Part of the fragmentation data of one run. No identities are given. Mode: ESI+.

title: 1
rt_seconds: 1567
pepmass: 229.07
peaks:
  210.89: 1.000
  146.73: 0.724
  128.90: 0.378
  229.08: 0.241
  192.91: 0.227
  110.76: 0.195
  140.84: 0.189
  208.77: 0.133
  210.18: 0.105
  128.29: 0.100
  201.12: 0.085
  205.53: 0.077
  82.41: 0.055
  141.61: 0.050
  220.04: 0.049
  226.13: 0.042
  172.72: 0.041
  211.87: 0.041
  199.40: 0.039
  100.98: 0.039
  169.34: 0.029
  181.79: 0.025
  122.02: 0.022
  198.28: 0.021

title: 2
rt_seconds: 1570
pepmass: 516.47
peaks:
  516.42: 1.000
  498.98: 0.769
  497.87: 0.549
  414.53: 0.526
  427.71: 0.487
  487.15: 0.477
  443.69: 0.443
  471.07: 0.421
  425.03: 0.348
  445.02: 0.305
  505.28: 0.281
  461.64: 0.276
  258.89: 0.251
  466.65: 0.242
  199.26: 0.206
  509.43: 0.186
  404.13: 0.178
  360.09: 0.175
  331.10: 0.174
  486.04: 0.158
  449.33: 0.157
  490.93: 0.147
  295.90: 0.142
  426.16: 0.142
  472.44: 0.125
  270.65: 0.125
  368.73: 0.081
  488.51: 0.061

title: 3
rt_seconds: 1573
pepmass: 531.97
peaks:
  513.71: 1.000
  430.65: 0.460
  483.35: 0.285
  433.23: 0.273
  515.24: 0.267
  397.96: 0.218
  348.04: 0.214
  168.43: 0.208
  431.29: 0.200
  464.32: 0.199
  517.33: 0.196
  457.06: 0.193
  504.32: 0.183
  507.64: 0.174
  476.51: 0.153
  463.44: 0.124
  440.86: 0.116
  379.95: 0.113
  432.53: 0.107
  273.70: 0.083
  472.17: 0.073
  383.91: 0.060
  501.39: 0.060
  420.33: 0.048
  511.29: 0.045
  520.09: 0.039
  512.38: 0.037

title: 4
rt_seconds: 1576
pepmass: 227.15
peaks:
  209.04: 1.000
  158.81: 0.591
  199.07: 0.169
  100.07: 0.164
  180.91: 0.134
  226.79: 0.102
  208.04: 0.099
  213.65: 0.093
  116.83: 0.084
  85.92: 0.078
  81.28: 0.071
  198.05: 0.069
  182.07: 0.061
  157.86: 0.059
  90.78: 0.057
  220.78: 0.053
  199.88: 0.049
  188.76: 0.046
  170.87: 0.043
  209.92: 0.040
  195.16: 0.035
  132.00: 0.034
  216.39: 0.032
  108.73: 0.028
  95.96: 0.027
  152.88: 0.027
  227.40: 0.024
  134.50: 0.023

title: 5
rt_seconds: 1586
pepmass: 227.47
peaks:
  209.04: 1.000
  158.81: 0.409
  181.07: 0.163
  227.14: 0.107
  85.96: 0.106
  199.04: 0.095
  182.13: 0.090
  154.56: 0.086
  203.51: 0.082
  100.05: 0.076
  185.19: 0.055
  185.93: 0.053
  214.20: 0.044
  157.38: 0.044
  114.16: 0.043
  212.23: 0.043
  94.97: 0.041
  201.64: 0.040
  212.86: 0.039
  223.84: 0.036
  209.74: 0.031
  169.92: 0.027
  109.08: 0.026
  143.07: 0.024
  133.93: 0.023
  170.87: 0.023
  139.11: 0.022
  91.05: 0.022

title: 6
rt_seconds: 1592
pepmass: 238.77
peaks:
  211.09: 1.000
  192.54: 0.727
  221.03: 0.480
  194.93: 0.436
  167.09: 0.379
  220.24: 0.329
  203.10: 0.300
  223.25: 0.260
  168.26: 0.247
  209.92: 0.231
  215.48: 0.206
  196.02: 0.201
  178.77: 0.185
  116.33: 0.164
  236.96: 0.150
  176.44: 0.141
  211.77: 0.138
  214.68: 0.127
  189.65: 0.111
  97.70: 0.103
  202.00: 0.097
  151.67: 0.093
  171.21: 0.091
  146.92: 0.090
  182.89: 0.080
  182.16: 0.074
  193.74: 0.068
  72.83: 0.068

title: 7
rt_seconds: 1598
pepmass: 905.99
peaks:
  740.29: 1.000
  888.64: 0.548
  842.45: 0.506
  564.39: 0.449
  634.89: 0.386
  853.93: 0.339
  701.90: 0.325
  841.51: 0.286
  769.27: 0.280
  837.48: 0.277
  821.06: 0.272
  650.53: 0.253
  862.36: 0.244
  495.29: 0.221
  768.44: 0.219
  896.19: 0.184
  855.60: 0.171
  410.93: 0.158
  859.42: 0.125
  876.15: 0.097
  847.86: 0.095
  353.25: 0.090
  712.18: 0.068
  863.30: 0.055
  767.27: 0.052
  825.82: 0.049

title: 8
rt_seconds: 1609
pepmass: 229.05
peaks:
  210.86: 1.000
  146.86: 0.434
  128.68: 0.368
  192.99: 0.121
  153.00: 0.115
  100.82: 0.099
  141.05: 0.097
  229.06: 0.094
  82.92: 0.082
  182.98: 0.076
  145.08: 0.074
  157.69: 0.061
  110.70: 0.046
  209.93: 0.043
  186.73: 0.041
  159.90: 0.033
  123.11: 0.031
  208.65: 0.030
  214.78: 0.027
  201.29: 0.027
  212.06: 0.025
  149.01: 0.023
  200.13: 0.022
  187.42: 0.022
  204.83: 0.021
  89.07: 0.020
  140.08: 0.020

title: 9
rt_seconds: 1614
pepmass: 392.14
peaks:
  392.38: 1.000
  373.05: 0.746
  374.10: 0.725
  260.98: 0.391
  345.89: 0.315
  322.43: 0.252
  166.79: 0.243
  339.00: 0.230
  276.76: 0.202
  363.98: 0.195
  246.12: 0.189
  171.08: 0.188
  347.27: 0.168
  295.89: 0.158
  368.31: 0.156
  379.96: 0.156
  208.87: 0.147
  365.10: 0.145
  374.94: 0.136
  338.32: 0.129
  318.88: 0.127
  316.19: 0.118
  321.10: 0.117
  352.53: 0.111
  274.97: 0.104
  356.34: 0.101
  139.80: 0.086
  168.25: 0.080

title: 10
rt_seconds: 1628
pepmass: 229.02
peaks:
  210.92: 1.000
  128.73: 0.671
  146.78: 0.637
  192.90: 0.381
  210.16: 0.317
  110.82: 0.252
  185.99: 0.216
  100.84: 0.123
  187.01: 0.104
  139.68: 0.096
  218.47: 0.076
  205.67: 0.075
  141.07: 0.075
  229.28: 0.074
  212.89: 0.073
  209.30: 0.069
  202.04: 0.057
  107.50: 0.057
  172.85: 0.055
  199.77: 0.047
  160.90: 0.040
  82.85: 0.040
  129.81: 0.036
  155.17: 0.035
  145.34: 0.035
  126.53: 0.034
  183.25: 0.031
  71.10: 0.031

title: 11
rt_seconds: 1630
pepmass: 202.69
peaks:
  184.86: 1.000
  128.89: 0.644
  183.60: 0.496
  174.40: 0.451
  111.32: 0.424
  158.97: 0.402
  175.17: 0.364
  192.51: 0.324
  199.71: 0.317
  182.99: 0.317
  132.88: 0.289
  172.96: 0.269
  154.03: 0.249
  146.97: 0.245
  129.68: 0.243
  184.22: 0.223
  130.83: 0.215
  186.85: 0.198
  110.06: 0.187
  136.02: 0.167
  110.69: 0.148
  194.69: 0.117
  161.16: 0.110
  109.08: 0.096
  160.46: 0.095
  142.93: 0.095
  75.72: 0.074
  158.16: 0.070

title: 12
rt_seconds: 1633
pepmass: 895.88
peaks:
  518.98: 1.000
  810.32: 0.716
  728.07: 0.713
  828.09: 0.558
  776.20: 0.551
  839.87: 0.499
  805.10: 0.456
  873.50: 0.436
  827.44: 0.428
  865.88: 0.391
  803.89: 0.382
  826.78: 0.248
  848.96: 0.201
  749.24: 0.190
  823.25: 0.182
  597.67: 0.168
  741.67: 0.154
  326.74: 0.150
  692.88: 0.140
  759.62: 0.119
  833.51: 0.117
  893.76: 0.114
  852.66: 0.113
  625.46: 0.102
  666.49: 0.099
  765.75: 0.095
  732.34: 0.088
  782.11: 0.070

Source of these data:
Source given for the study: lichen-associated bacterial communities
Acquired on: Ion trap LC/MS Thermo
Preparation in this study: Bacterial extracts analysed by LC-MS on a Thermo ion trap instrument in positive ionisation mode.
This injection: method: positive mode, ion trap LC-MS
Dataset: lichen-associated bacterial communities extracts positive mode
